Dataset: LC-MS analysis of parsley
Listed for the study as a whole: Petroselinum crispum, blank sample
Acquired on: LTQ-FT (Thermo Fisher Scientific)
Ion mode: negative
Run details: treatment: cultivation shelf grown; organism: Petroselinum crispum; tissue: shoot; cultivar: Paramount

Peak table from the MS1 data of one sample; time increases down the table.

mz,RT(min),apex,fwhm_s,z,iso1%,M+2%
345.473,56.49,2.9e4,21,-,-,-
1115.526,56.49,2.9e4,19,2,120,-
1394.271,56.49,2.6e4,16,-,-,-
1114.865,56.49,2.6e4,21,-,-,-
1116.644,56.49,2.3e4,25,2,144,-
562.662,56.49,2.3e4,35,-,-,-
1114.792,56.49,2.1e4,12,-,-,-
614.197,56.53,1.2e5,39,-,-,-
690.966,56.53,1.0e5,31,-,-,-
552.774,56.53,8.5e4,31,-,-,-
1107.406,56.53,6.0e4,25,-,-,-
345.487,56.53,5.1e4,25,-,-,-
325.165,56.53,4.8e4,7,-,-,-
655.098,56.53,4.5e4,28,-,-,-
957.136,56.53,3.8e4,44,-,-,-
557.179,56.53,2.8e4,33,-,-,-
1174.373,56.53,2.5e4,14,-,-,-
1395.780,56.53,2.3e4,19,-,-,-
394.832,56.57,2.6e4,20,-,-,-
565.612,56.57,2.3e4,13,-,-,-
1139.231,56.57,2.3e4,28,-,-,-
1168.179,56.57,2.1e4,16,-,-,-
1207.281,56.61,5.5e4,25,1,54,-
614.166,56.65,6.7e4,21,-,-,-
690.936,56.65,6.6e4,17,-,-,-
557.172,56.65,3.2e4,38,-,-,-
554.269,56.65,2.2e4,20,-,-,-
557.148,56.68,8.4e4,37,-,-,-
1229.543,56.68,2.5e4,7,-,-,-
996.382,56.68,2.3e4,7,-,-,-
557.174,56.68,2.2e4,9,-,-,-
1169.188,56.71,5.3e4,16,1,47,31
1153.226,56.71,4.3e4,23,-,-,-
1137.250,56.71,3.7e4,12,-,-,-
1030.273,56.77,1.1e5,20,-,-,-
629.262,56.80,1.1e5,16,1,37,-
1145.281,56.84,2.5e4,20,1,74,-
957.305,56.87,3.0e4,25,1,46,-
943.268,56.94,5.2e4,15,1,52,18
661.288,56.94,2.2e4,15,1,34,-
787.246,56.98,3.2e4,16,1,37,-
605.151,56.98,2.5e4,108,1,29,-
1029.326,57.02,2.3e4,16,1,59,19
587.140,57.09,9.3e4,24,1,30,-
757.401,57.09,3.0e4,18,1,36,-
979.325,57.13,2.2e4,16,1,42,-
594.130,57.17,8.1e4,18,2,54,-
572.135,57.17,6.3e4,20,2,54,-
577.229,57.28,1.1e5,13,1,30,4
483.245,57.35,8.5e4,13,1,22,5
437.239,57.35,2.3e4,16,1,21,-
649.140,57.39,8.1e4,209,-,-,-
855.235,57.51,4.2e4,19,1,42,11
650.144,57.51,2.5e4,204,-,-,-
613.250,57.59,6.5e4,16,1,32,7
589.323,57.59,2.5e4,19,1,35,-
833.251,57.62,5.0e4,16,1,39,13
861.246,57.74,3.8e4,16,1,49,12
1087.310,57.82,2.2e4,18,1,59,24
817.256,57.85,2.1e4,16,1,31,-
349.093,57.89,1.1e5,21,1,14,-
577.287,57.89,2.2e4,14,1,29,-
659.236,57.93,4.4e4,23,1,40,9
925.481,57.97,2.6e4,14,1,54,21
1029.268,58.01,6.4e4,30,1,61,-
1205.337,58.12,3.2e4,15,1,53,29
933.319,58.16,2.7e4,15,1,45,12
735.215,58.22,3.5e4,24,1,45,14
721.271,58.26,3.0e4,13,1,34,-
857.251,58.34,4.2e4,16,1,50,11
673.307,58.45,2.3e4,13,1,34,-
669.385,58.49,3.4e4,16,1,37,8
949.314,58.52,2.9e4,16,1,52,16
577.287,58.56,3.0e4,14,1,25,-
689.302,58.60,2.4e4,26,1,33,-
525.234,58.60,2.2e4,16,1,28,-
674.275,58.68,4.5e4,21,1,30,12
497.260,58.68,2.9e4,35,-,-,-
659.272,58.72,4.3e4,16,1,38,-
755.370,58.80,8.3e4,12,1,35,9
333.192,58.80,7.0e4,17,1,15,-
379.197,58.80,5.1e4,17,1,19,-
979.325,58.80,5.0e4,14,1,51,13
327.218,58.80,4.9e4,17,1,20,-
779.182,58.80,4.6e4,17,1,36,11
377.182,58.80,2.5e4,17,-,-,-
933.319,58.80,2.3e4,14,1,54,41
689.208,58.92,5.0e4,19,1,35,8
735.214,58.92,3.7e4,19,1,33,10
599.271,58.96,5.6e4,18,1,26,-
641.262,59.10,2.1e4,18,1,32,-
763.208,59.14,4.9e4,18,1,35,7
699.250,59.18,2.7e4,35,1,31,-
1173.310,59.22,2.8e4,47,1,63,29
1017.440,59.22,2.4e4,14,1,45,13
327.218,59.26,9.7e4,19,1,20,-
845.251,59.29,3.2e4,14,1,33,15
981.305,59.41,5.9e4,17,1,50,18
765.224,59.54,2.4e4,20,1,35,-
571.203,59.79,3.4e4,18,1,28,-
